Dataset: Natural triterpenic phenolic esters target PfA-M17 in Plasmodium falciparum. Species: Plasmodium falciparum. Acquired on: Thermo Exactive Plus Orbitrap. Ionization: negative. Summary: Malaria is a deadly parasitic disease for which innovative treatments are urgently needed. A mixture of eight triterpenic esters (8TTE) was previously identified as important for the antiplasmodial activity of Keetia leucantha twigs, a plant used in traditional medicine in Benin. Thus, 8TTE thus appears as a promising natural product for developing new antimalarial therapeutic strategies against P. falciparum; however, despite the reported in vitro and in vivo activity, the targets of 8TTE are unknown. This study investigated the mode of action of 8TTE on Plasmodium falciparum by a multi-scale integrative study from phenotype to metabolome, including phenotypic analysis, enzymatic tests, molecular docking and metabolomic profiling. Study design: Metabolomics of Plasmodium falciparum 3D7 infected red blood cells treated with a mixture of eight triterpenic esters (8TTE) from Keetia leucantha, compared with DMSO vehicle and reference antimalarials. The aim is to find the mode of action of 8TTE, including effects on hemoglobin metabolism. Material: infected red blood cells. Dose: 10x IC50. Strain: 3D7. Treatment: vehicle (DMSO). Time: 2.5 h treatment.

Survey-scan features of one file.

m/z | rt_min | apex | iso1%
134.943 | 7.51 | 7.4e6 | -
229.011 | 7.51 | 6.4e6 | 6
96.969 | 7.55 | 6.6e7 | -
96.969 | 7.60 | 4.0e7 | -
200.097 | 7.60 | 2.1e7 | 9
96.969 | 7.62 | 4.6e7 | -
171.006 | 7.62 | 2.5e7 | -
132.946 | 7.64 | 1.2e7 | -
197.807 | 7.67 | 1.6e7 | 2
195.810 | 7.67 | 1.3e7 | -
268.983 | 7.69 | 6.8e6 | 4
171.006 | 7.70 | 6.9e7 | 0
96.969 | 7.72 | 1.6e7 | -
214.113 | 7.73 | 8.3e6 | 0
89.024 | 7.77 | 6.2e6 | -
89.024 | 7.80 | 5.2e7 | 2
184.001 | 7.80 | 9.5e6 | 3
96.969 | 7.81 | 5.8e6 | -
89.024 | 7.83 | 1.1e8 | 0
89.024 | 7.84 | 1.2e8 | 0
146.045 | 7.85 | 9.4e6 | 7
89.024 | 7.86 | 1.2e8 | 0
89.024 | 7.88 | 7.2e7 | -
89.024 | 7.90 | 3.8e7 | -
256.160 | 8.07 | 4.3e7 | -
317.057 | 8.10 | 9.3e6 | 9
258.156 | 8.12 | 2.9e7 | -
257.163 | 8.14 | 5.9e6 | -
128.035 | 8.22 | 1.1e7 | 5
128.035 | 8.25 | 2.7e7 | 5
87.045 | 8.33 | 6.4e6 | -
202.094 | 8.34 | 6.8e6 | 9
87.045 | 8.40 | 6.5e6 | -
87.045 | 8.46 | 6.3e6 | -
87.045 | 8.54 | 6.3e6 | -
247.093 | 8.57 | 8.3e6 | 10
87.045 | 8.62 | 6.8e6 | -
306.076 | 8.70 | 7.0e7 | 12
87.045 | 8.73 | 6.3e6 | -
87.045 | 8.77 | 6.9e6 | -
141.016 | 8.78 | 9.4e6 | -
87.045 | 8.92 | 6.6e6 | -
141.017 | 8.99 | 1.1e7 | -
87.045 | 9.00 | 7.4e6 | -
141.016 | 9.02 | 1.3e7 | -
87.045 | 9.02 | 6.7e6 | -
146.965 | 9.19 | 1.1e7 | -
124.984 | 9.20 | 9.7e6 | -
146.965 | 9.23 | 1.2e7 | -
124.984 | 9.23 | 1.1e7 | 0
87.045 | 9.23 | 6.5e6 | -
141.017 | 9.29 | 8.4e6 | -
87.045 | 9.29 | 6.2e6 | -
155.009 | 9.34 | 6.0e6 | 7
155.009 | 9.36 | 7.0e6 | 6
155.009 | 9.38 | 6.4e6 | -
103.040 | 9.43 | 5.8e6 | -
87.045 | 9.44 | 7.3e6 | -
87.045 | 9.46 | 7.7e6 | -
141.017 | 9.47 | 1.7e7 | 5
103.040 | 9.48 | 6.3e6 | -
141.016 | 9.49 | 1.8e7 | 5
141.017 | 9.55 | 1.6e7 | -
249.055 | 9.59 | 1.1e7 | 9
662.100 | 9.83 | 5.4e7 | 24
662.601 | 9.83 | 8.2e6 | 10
214.181 | 9.89 | 1.2e7 | -
141.017 | 9.90 | 8.3e6 | -
214.181 | 9.94 | 2.1e7 | -
214.181 | 9.98 | 2.7e7 | -
141.017 | 10.05 | 1.4e7 | 5
214.181 | 10.06 | 3.1e7 | 13
323.028 | 10.16 | 5.5e7 | 10
214.181 | 10.16 | 2.9e7 | -
214.181 | 10.24 | 2.8e7 | 13
141.017 | 10.24 | 1.5e7 | -
261.037 | 10.30 | 4.0e7 | 7
317.057 | 10.30 | 1.3e7 | 9
259.022 | 10.31 | 7.0e6 | 7
347.039 | 10.32 | 1.6e7 | 11
362.050 | 10.33 | 7.2e6 | 11
217.002 | 10.37 | 1.1e7 | 7
117.019 | 10.40 | 1.0e7 | 6
141.017 | 10.40 | 9.4e6 | -
117.019 | 10.42 | 1.3e7 | 5
117.019 | 10.46 | 9.9e6 | -
141.017 | 10.46 | 9.1e6 | -
214.181 | 10.50 | 6.3e6 | -
141.017 | 10.54 | 8.8e6 | -
141.017 | 10.60 | 9.8e6 | -
214.181 | 10.63 | 1.0e7 | -
141.017 | 10.65 | 8.3e6 | -
217.002 | 10.68 | 6.0e6 | -
214.181 | 10.76 | 1.4e7 | 13
214.181 | 10.80 | 1.6e7 | 12
141.017 | 10.80 | 8.8e6 | -
214.181 | 10.86 | 1.8e7 | -
214.181 | 10.91 | 2.0e7 | 13
117.019 | 10.92 | 7.5e6 | -
117.019 | 10.96 | 2.2e7 | 11
141.017 | 10.97 | 6.6e6 | -
117.019 | 10.99 | 6.2e7 | 0
117.019 | 11.02 | 5.7e7 | 0
117.019 | 11.04 | 5.0e7 | -
141.017 | 11.08 | 6.8e6 | -
141.017 | 11.21 | 8.5e6 | -
141.017 | 11.28 | 7.3e6 | -
177.076 | 11.28 | 6.8e6 | 8
214.181 | 11.41 | 3.1e7 | -
346.055 | 11.42 | 1.3e7 | 11
169.048 | 11.50 | 9.9e6 | -
214.181 | 11.53 | 2.9e7 | -
141.017 | 11.53 | 7.6e6 | -
169.048 | 11.59 | 1.4e7 | -
169.048 | 11.69 | 1.7e7 | -
169.048 | 11.78 | 1.5e7 | -
261.134 | 11.89 | 1.2e7 | 14
247.056 | 11.89 | 6.6e6 | 9
233.102 | 11.93 | 2.4e7 | 11
214.181 | 11.93 | 1.6e7 | 13
169.048 | 11.93 | 1.5e7 | -
175.035 | 11.93 | 7.5e6 | -
218.139 | 11.96 | 6.7e6 | -
132.030 | 11.97 | 1.1e7 | -
175.035 | 12.03 | 1.1e8 | 0
132.030 | 12.03 | 2.7e7 | 4
351.078 | 12.03 | 8.6e6 | 11
218.139 | 12.03 | 6.5e6 | -
176.039 | 12.03 | 6.3e6 | 2
214.181 | 12.08 | 1.4e7 | -
173.081 | 12.12 | 1.3e7 | 9
177.076 | 12.12 | 7.8e6 | 8
169.048 | 12.17 | 1.8e7 | 7
214.181 | 12.17 | 1.6e7 | -
197.079 | 12.17 | 6.6e6 | 9
246.170 | 12.20 | 6.7e6 | 14
133.014 | 12.21 | 1.4e7 | -
133.014 | 12.23 | 4.4e7 | 12
247.056 | 12.23 | 8.8e6 | 9
115.003 | 12.27 | 1.5e7 | -
133.014 | 12.28 | 3.6e8 | -
115.003 | 12.28 | 1.7e7 | -
134.017 | 12.31 | 1.6e7 | -
133.014 | 12.32 | 3.3e8 | 0
115.003 | 12.32 | 2.7e7 | 5
133.014 | 12.34 | 3.4e8 | 0
147.029 | 12.38 | 1.5e7 | -
169.048 | 12.39 | 1.1e7 | -
147.029 | 12.41 | 2.3e7 | 6
528.266 | 12.43 | 1.2e7 | 26
214.181 | 12.45 | 1.6e7 | -
169.048 | 12.46 | 1.4e7 | -
141.017 | 12.46 | 5.8e6 | -
191.092 | 12.47 | 3.6e7 | 8
138.056 | 12.49 | 9.6e6 | 9
138.056 | 12.50 | 1.2e7 | 7
218.139 | 12.50 | 8.4e6 | 11
214.181 | 12.51 | 1.6e7 | -
214.181 | 12.57 | 1.6e7 | 13
141.017 | 12.57 | 6.7e6 | -
191.092 | 12.58 | 6.1e7 | 9
261.072 | 12.75 | 5.5e7 | 10
275.088 | 12.77 | 1.2e7 | 11
188.056 | 12.78 | 6.2e6 | 9
231.062 | 12.79 | 9.4e6 | 9
245.077 | 12.79 | 7.0e6 | 11
214.181 | 12.86 | 1.3e7 | -
145.014 | 12.95 | 4.0e7 | 6
145.014 | 12.98 | 3.8e7 | -
611.143 | 13.05 | 1.1e8 | 26
305.068 | 13.05 | 5.4e7 | 26
214.181 | 13.19 | 1.3e7 | -
191.092 | 13.20 | 1.3e7 | -
228.196 | 13.20 | 8.6e6 | -
338.066 | 13.21 | 1.1e7 | 11
259.129 | 13.21 | 7.9e6 | 12
191.092 | 13.24 | 2.7e7 | -
214.181 | 13.24 | 1.3e7 | -
354.060 | 13.26 | 1.1e7 | 10
214.181 | 13.28 | 1.3e7 | -
228.196 | 13.30 | 1.8e7 | -
191.092 | 13.32 | 9.0e7 | 7
192.095 | 13.35 | 8.0e6 | 3
191.020 | 13.36 | 7.0e7 | 7
228.196 | 13.38 | 2.1e7 | -
402.010 | 13.40 | 6.1e6 | 11
246.061 | 13.43 | 8.7e6 | 10
174.956 | 13.44 | 6.7e6 | -
174.956 | 13.48 | 8.7e6 | -
275.017 | 13.52 | 1.4e7 | 7
376.081 | 13.56 | 7.9e6 | -
184.985 | 13.59 | 6.5e7 | -
338.988 | 13.59 | 4.6e7 | 7
565.046 | 13.61 | 4.8e7 | 17
191.019 | 13.61 | 3.3e7 | -
174.956 | 13.62 | 3.3e8 | -
370.977 | 13.62 | 2.5e7 | 7
156.945 | 13.62 | 1.5e7 | -
514.951 | 13.62 | 1.0e7 | 7
184.985 | 13.63 | 8.3e7 | 4
